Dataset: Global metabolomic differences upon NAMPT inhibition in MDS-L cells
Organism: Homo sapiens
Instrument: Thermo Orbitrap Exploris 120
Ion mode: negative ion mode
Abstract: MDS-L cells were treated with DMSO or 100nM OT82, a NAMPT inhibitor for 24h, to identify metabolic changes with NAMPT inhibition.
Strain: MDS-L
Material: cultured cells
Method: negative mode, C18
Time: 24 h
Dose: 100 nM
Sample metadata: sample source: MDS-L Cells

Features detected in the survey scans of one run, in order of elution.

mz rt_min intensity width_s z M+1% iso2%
356.777 0.65 2.7e5 1 - - -
766.481 0.65 2.5e5 1 - - -
379.742 0.66 3.9e5 1 - - -
128.035 0.66 3.9e5 2 - - -
222.916 0.66 3.2e5 3 - - -
582.797 0.67 3.6e5 1 - - -
228.903 0.67 2.9e5 2 - - -
230.900 0.67 2.3e5 2 - - -
356.908 0.67 3.2e5 5 - - -
394.906 0.67 3.1e5 2 - - -
494.873 0.67 3.1e5 1 - - -
540.834 0.67 2.4e5 3 - - -
704.857 0.68 3.7e5 2 - - -
349.969 0.68 3.6e5 4 - - -
628.889 0.68 3.3e5 3 - - -
410.919 0.68 2.9e5 2 - - -
620.774 0.68 2.6e5 2 - - -
620.840 0.68 3.2e5 2 - - -
186.957 0.68 3.1e5 2 - - -
506.938 0.68 2.7e5 4 - - -
386.856 0.68 2.6e5 2 - - -
618.778 0.68 2.0e5 3 - - -
366.919 0.68 1.9e5 6 - - -
115.040 0.68 1.7e5 2 - - -
254.926 0.69 3.9e5 4 - - -
572.911 0.69 3.8e5 2 - - -
646.899 0.69 3.8e5 2 - - -
588.923 0.69 3.4e5 4 - - -
482.857 0.69 3.4e5 4 - - -
556.915 0.69 3.2e5 2 - - -
724.825 0.69 3.1e5 5 - - -
336.930 0.69 3.0e5 4 - - -
652.850 0.69 3.0e5 5 - - -
474.912 0.69 3.0e5 2 - - -
336.947 0.69 2.9e5 2 - - -
710.892 0.69 2.9e5 2 - - -
712.889 0.69 2.9e5 3 - - -
520.915 0.69 2.7e5 6 - - -
410.901 0.69 2.6e5 4 - - -
418.950 0.69 2.4e5 6 - - -
578.855 0.69 2.3e5 4 - - -
186.939 0.69 2.1e5 5 - - -
500.953 0.69 1.8e5 5 - - -
782.867 0.69 3.9e5 2 - - -
654.931 0.69 3.7e5 3 - - -
687.007 0.69 3.3e5 3 - - -
130.944 0.69 3.3e5 2 - - -
580.960 0.69 3.1e5 3 - - -
548.866 0.69 3.1e5 2 - - -
299.099 0.69 2.8e5 2 - - -
400.853 0.69 2.7e5 3 - - -
830.952 0.69 2.7e5 11 - - -
119.973 0.69 2.5e5 6 - - -
682.924 0.69 2.5e5 6 - - -
328.880 0.69 2.2e5 1 - - -
578.873 0.69 2.2e5 4 - - -
714.885 0.69 2.2e5 2 - - -
646.862 0.69 2.2e5 5 - - -
770.847 0.69 2.1e5 2 - - -
550.845 0.69 1.9e5 1 - - -
660.877 0.69 1.6e5 2 - - -
596.954 0.70 3.7e5 6 - - -
296.953 0.70 3.6e5 6 - - -
446.943 0.70 3.4e5 3 - - -
356.890 0.70 3.3e5 4 - - -
806.911 0.70 3.1e5 2 - - -
806.829 0.70 2.8e5 4 - - -
284.916 0.70 2.5e5 3 - - -
588.941 0.70 2.3e5 2 - - -
734.853 0.70 2.2e5 5 - - -
784.781 0.70 2.1e5 4 - - -
750.867 0.70 3.8e5 5 - - -
692.992 0.70 3.7e5 7 - - -
668.929 0.70 3.6e5 6 - - -
830.873 0.70 3.5e5 5 - - -
320.914 0.70 3.5e5 2 - - -
594.892 0.70 3.5e5 6 - - -
462.956 0.70 3.2e5 6 - - -
644.884 0.70 3.0e5 3 - - -
808.908 0.70 3.0e5 5 - - -
520.896 0.70 2.3e5 5 - - -
447.967 0.70 2.2e5 5 - - -
840.901 0.70 1.8e5 4 - - -
210.008 0.70 1.6e5 2 - - -
588.904 0.70 4.0e5 6 - - -
726.822 0.70 3.9e5 4 - - -
644.819 0.70 3.5e5 5 - - -
750.950 0.70 3.2e5 6 - - -
380.953 0.70 3.0e5 6 - - -
816.856 0.70 2.4e5 4 - - -
572.843 0.70 2.3e5 4 - - -
646.882 0.70 2.3e5 2 - - -
706.968 0.70 2.1e5 2 - - -
701.863 0.70 2.0e5 2 - - -
654.847 0.71 2.9e5 6 - - -
602.918 0.71 2.2e5 5 - - -
296.927 0.71 3.3e5 5 - - -
365.982 0.71 3.1e5 6 - - -
684.903 0.71 2.5e5 2 - - -
544.959 0.71 2.2e5 6 - - -
306.981 0.71 2.0e5 3 - - -
587.947 0.71 1.6e5 3 - - -
462.938 0.72 3.5e5 6 - - -
808.825 0.72 3.3e5 4 - - -
573.840 0.72 2.3e5 2 - - -
660.858 0.72 2.3e5 3 - - -
961.048 0.72 2.2e5 4 - - -
585.862 0.72 1.9e5 4 - - -
342.979 0.72 3.4e5 6 - - -
365.964 0.72 3.4e5 5 - - -
586.860 0.72 3.3e5 5 - - -
562.816 0.72 3.2e5 4 - - -
630.803 0.72 2.6e5 4 - - -
832.870 0.72 2.5e5 4 - - -
667.866 0.72 2.5e5 4 - - -
760.895 0.72 2.4e5 5 - - -
298.924 0.72 2.3e5 4 - - -
492.886 0.72 1.8e5 2 - - -
678.975 0.72 1.7e5 2 - - -
504.902 0.72 1.6e5 2 - - -
555.884 0.72 1.5e5 3 - - -
492.904 0.72 1.2e5 2 - - -
378.930 0.73 3.9e5 5 - - -
216.928 0.73 2.9e5 5 - - -
655.843 0.73 2.8e5 2 - - -
914.875 0.73 2.5e5 2 - - -
670.907 0.73 2.3e5 5 - - -
696.885 0.73 2.0e5 2 - - -
602.819 0.73 1.9e5 2 - - -
496.852 0.73 1.5e5 2 - - -
402.917 0.73 2.3e5 5 - - -
118.952 0.73 1.8e5 4 - - -
512.889 0.73 1.6e5 4 - - -
528.946 0.74 2.4e5 6 - - -
460.933 0.74 2.3e5 4 - - -
380.927 0.74 2.3e5 5 - - -
736.851 0.74 2.2e5 5 - - -
118.977 0.74 2.1e5 2 - - -
888.832 0.74 2.0e5 4 - - -
626.864 0.74 2.0e5 2 - - -
749.870 0.74 1.8e5 2 - - -
650.908 0.74 1.7e5 3 - - -
728.865 0.74 1.3e5 2 - - -
238.968 0.74 3.5e5 5 - - -
156.965 0.74 2.3e5 4 - - -
529.988 0.74 2.2e5 6 - - -
470.962 0.74 2.0e5 4 - - -
99.957 0.74 1.9e5 2 - - -
129.006 0.74 1.5e5 8 - - -
93.021 0.74 1.5e5 2 - - -
730.903 0.74 1.4e5 3 - - -
758.898 0.74 2.7e5 4 - - -
638.886 0.74 2.7e5 2 - - -
388.958 0.74 2.7e5 6 - - -
678.891 0.74 2.3e5 5 - - -
568.905 0.74 1.9e5 2 - - -
701.899 0.74 1.5e5 2 - - -
865.028 0.74 1.2e5 2 - - -
536.933 0.75 2.9e5 6 - - -
597.884 0.75 2.8e5 3 - - -
528.902 0.75 2.7e5 5 - - -
649.909 0.75 2.2e5 3 - - -
936.920 0.75 1.9e5 4 - - -
304.940 0.75 1.8e5 3 - - -
737.888 0.75 1.5e5 1 - - -
708.908 0.75 1.4e5 2 - - -
624.882 0.75 1.4e5 2 - - -
807.867 0.75 1.3e5 1 - - -
854.917 0.75 3.5e5 6 - - -
691.997 0.75 3.2e5 6 - - -
444.901 0.75 2.8e5 4 - - -
566.981 0.75 2.4e5 5 - - -
706.885 0.75 2.3e5 5 - - -
147.959 0.75 1.9e5 20 - - -
648.926 0.75 1.8e5 4 - - -
774.995 0.75 1.7e5 3 - - -
648.900 0.75 1.6e5 3 - - -
637.887 0.76 2.9e5 4 - - -
602.899 0.76 2.8e5 5 - - -
730.929 0.76 2.4e5 4 - - -
552.946 0.76 2.4e5 4 - - -
912.876 0.76 2.4e5 5 - - -
620.931 0.76 2.4e5 4 - - -
691.912 0.76 2.3e5 4 - - -
601.900 0.76 2.0e5 4 - - -
336.946 0.76 1.9e5 2 - - -
551.952 0.76 1.6e5 2 - - -
628.917 0.76 1.5e5 2 - - -
544.941 0.76 2.8e5 2 - - -
486.974 0.76 2.8e5 3 - - -
774.912 0.76 2.2e5 4 - - -
621.928 0.76 1.8e5 2 - - -
784.937 0.76 1.7e5 2 - - -
404.971 0.77 3.7e5 6 - - -
322.968 0.77 3.7e5 5 - - -
661.932 0.77 3.5e5 2 - - -
306.956 0.77 2.9e5 5 - - -
566.923 0.77 2.6e5 5 - - -
758.981 0.77 2.4e5 5 - - -
731.912 0.77 1.7e5 2 - - -
